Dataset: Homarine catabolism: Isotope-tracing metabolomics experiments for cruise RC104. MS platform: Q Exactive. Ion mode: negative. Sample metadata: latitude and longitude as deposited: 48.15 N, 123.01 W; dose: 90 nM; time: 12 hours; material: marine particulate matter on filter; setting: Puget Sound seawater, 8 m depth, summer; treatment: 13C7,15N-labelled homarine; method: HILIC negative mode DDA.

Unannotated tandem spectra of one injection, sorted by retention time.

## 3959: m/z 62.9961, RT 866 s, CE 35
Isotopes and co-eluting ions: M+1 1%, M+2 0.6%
(62.9962,100)

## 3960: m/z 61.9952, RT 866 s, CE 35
(61.9872,100) (61.9952,27)

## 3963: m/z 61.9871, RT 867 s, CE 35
(61.9872,100) (61.9952,28)

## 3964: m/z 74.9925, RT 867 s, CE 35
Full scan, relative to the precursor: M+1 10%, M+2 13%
(74.9926,100) (59.9661,2)

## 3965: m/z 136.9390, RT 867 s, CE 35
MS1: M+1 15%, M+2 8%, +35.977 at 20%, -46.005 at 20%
(136.9391,100) (95.9512,1)

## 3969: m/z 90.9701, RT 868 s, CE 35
(90.9702,100) (74.9896,8) (50.0024,2) (59.9662,1)

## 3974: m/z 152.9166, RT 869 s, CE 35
(152.9167,100)

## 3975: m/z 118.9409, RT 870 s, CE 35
(118.9410,100) (95.9511,32)

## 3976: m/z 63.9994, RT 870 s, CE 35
(63.9914,100) (63.9995,30) (63.9613,5)

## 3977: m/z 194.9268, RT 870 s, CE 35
(96.9589,100) (194.9270,1)

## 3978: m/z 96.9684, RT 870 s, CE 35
(79.9562,100)

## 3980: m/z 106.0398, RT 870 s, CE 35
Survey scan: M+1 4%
(106.0399,100) (65.0133,15) (64.0181,12) (102.9223,1)

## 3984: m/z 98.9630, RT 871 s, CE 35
(98.9629,100) (81.9520,22)

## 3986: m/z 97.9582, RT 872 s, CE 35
(97.9583,100) (80.9555,4) (81.9520,2)

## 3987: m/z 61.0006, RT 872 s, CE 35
(60.9919,100)

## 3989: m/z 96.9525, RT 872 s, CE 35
(79.9562,100)

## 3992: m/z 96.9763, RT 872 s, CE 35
(79.9562,100)

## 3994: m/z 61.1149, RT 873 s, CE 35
(60.9919,100)

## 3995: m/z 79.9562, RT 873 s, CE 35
(79.9562,100)

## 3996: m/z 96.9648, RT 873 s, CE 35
(79.9562,100)

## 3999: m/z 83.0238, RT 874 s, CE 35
(83.0239,100) (65.0133,1)

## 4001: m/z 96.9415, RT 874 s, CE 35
(79.9562,100)

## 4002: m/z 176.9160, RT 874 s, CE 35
(96.9589,100) (176.9163,4) (97.0395,2)

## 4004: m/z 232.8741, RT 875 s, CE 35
(152.9168,100) (232.8743,51) (96.9590,36) (170.9275,10)

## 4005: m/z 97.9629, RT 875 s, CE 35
(97.9629,100) (80.9556,24) (81.9520,10)

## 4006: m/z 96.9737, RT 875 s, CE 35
(79.9562,100)

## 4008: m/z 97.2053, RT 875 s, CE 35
(79.9562,100)

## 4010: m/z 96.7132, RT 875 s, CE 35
(79.9562,100)

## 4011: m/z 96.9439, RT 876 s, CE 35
(79.9562,100)

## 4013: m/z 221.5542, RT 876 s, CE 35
(219.8222,100) (219.8345,94) (159.9373,56) (166.0108,49) (134.0751,45) (92.0733,44)

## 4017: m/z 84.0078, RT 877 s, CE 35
(57.0335,100) (52.0755,46)

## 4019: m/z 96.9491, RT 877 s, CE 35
(79.9562,100)

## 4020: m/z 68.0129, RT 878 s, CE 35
(68.0130,100) (50.0024,39) (65.9974,3) (58.1225,1) (60.4253,1) (55.9372,1) (55.9505,1)

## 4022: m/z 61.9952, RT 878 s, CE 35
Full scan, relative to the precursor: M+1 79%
(61.9872,100) (61.9953,39) (60.9919,1)

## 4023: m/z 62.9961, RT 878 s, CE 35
(62.9962,100)

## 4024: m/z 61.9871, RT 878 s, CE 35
(61.9872,100) (61.9952,40)

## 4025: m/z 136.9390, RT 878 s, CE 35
(136.9390,100) (79.9561,1)

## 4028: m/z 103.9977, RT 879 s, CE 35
(60.0079,100) (79.9500,6) (57.9768,5)

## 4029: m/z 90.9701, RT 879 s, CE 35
(90.9702,100) (74.9896,19) (50.0024,11) (59.9661,3) (75.9611,2) (64.0182,2) (76.9373,1) (76.9690,1) (76.9980,1)

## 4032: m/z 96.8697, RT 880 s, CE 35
(79.9562,100)

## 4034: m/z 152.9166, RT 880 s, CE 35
(152.9167,100)

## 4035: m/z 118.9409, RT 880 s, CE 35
(118.9410,100) (95.9511,30)

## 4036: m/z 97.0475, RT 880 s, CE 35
(79.9562,100)

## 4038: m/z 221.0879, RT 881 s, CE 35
(98.9547,100) (138.9362,45) (140.9322,25) (96.9588,24) (100.9588,15) (57.9456,11) (74.0249,11) (58.0437,10) (53.0706,10) (113.8608,9) (218.8332,9)

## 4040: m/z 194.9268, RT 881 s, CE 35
(96.9589,100)

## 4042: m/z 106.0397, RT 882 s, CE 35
(106.0399,100) (65.0133,16) (64.0181,10) (79.0290,1) (59.9952,1)

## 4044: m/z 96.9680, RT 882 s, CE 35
(79.9561,100)

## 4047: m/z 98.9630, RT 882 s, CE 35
(98.9629,100) (81.9520,20)

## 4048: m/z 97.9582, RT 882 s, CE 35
(97.9583,100) (80.9556,3) (81.9519,2) (80.9604,1)

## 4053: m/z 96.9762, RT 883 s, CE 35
(79.9561,100)

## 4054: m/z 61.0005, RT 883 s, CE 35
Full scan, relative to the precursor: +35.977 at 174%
(60.9919,100)
